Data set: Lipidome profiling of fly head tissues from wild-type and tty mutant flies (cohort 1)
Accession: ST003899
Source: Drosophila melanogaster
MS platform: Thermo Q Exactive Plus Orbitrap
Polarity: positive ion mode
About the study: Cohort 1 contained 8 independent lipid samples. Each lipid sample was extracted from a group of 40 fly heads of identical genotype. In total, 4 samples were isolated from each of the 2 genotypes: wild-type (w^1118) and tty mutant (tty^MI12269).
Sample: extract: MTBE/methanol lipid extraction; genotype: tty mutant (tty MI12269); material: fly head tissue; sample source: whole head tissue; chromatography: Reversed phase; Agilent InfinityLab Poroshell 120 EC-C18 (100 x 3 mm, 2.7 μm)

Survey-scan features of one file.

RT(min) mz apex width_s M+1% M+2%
16.29 927.805 1.9e5 13 - -
16.29 879.784 1.7e5 4 - -
16.29 832.806 1.6e5 6 - -
16.29 742.537 1.2e5 7 - -
16.29 552.506 1.2e5 11 - -
16.29 895.817 9.6e4 5 - -
16.29 952.816 8.6e4 8 - -
16.29 579.525 8.5e4 5 - -
16.30 862.748 5.2e5 4 - -
16.30 840.756 2.1e5 8 - -
16.30 854.745 1.7e5 3 - -
16.30 881.799 1.3e5 4 - -
16.30 420.318 6.1e4 4 - -
16.32 823.006 7.0e4 8 - -
16.32 880.795 2.4e5 2 - -
16.33 831.743 2.3e5 7 - -
16.33 416.243 9.8e4 11 - -
16.35 515.424 2.5e5 5 - -
16.35 529.440 2.2e5 3 - -
16.35 364.233 2.0e5 7 - -
16.35 805.728 1.7e5 12 - -
16.35 486.355 1.3e5 10 - -
16.35 502.411 1.2e5 5 - -
16.35 445.278 1.0e5 10 - -
16.35 343.262 8.6e4 3 - -
16.35 762.660 7.8e4 11 - -
16.35 329.005 7.4e4 5 - -
16.36 533.884 4.0e5 5 - -
16.36 500.371 3.3e5 3 - -
16.36 535.883 2.8e5 4 - -
16.36 538.882 2.3e5 7 - -
16.36 577.489 1.6e5 3 - -
16.36 563.915 1.6e5 10 - -
16.36 561.916 1.3e5 8 - -
16.36 459.423 1.1e5 5 - -
16.36 329.246 9.1e4 4 - -
16.36 904.760 8.3e4 4 - -
16.36 543.455 6.1e4 15 - -
16.37 578.522 3.4e5 13 - -
16.37 343.154 3.0e5 3 - -
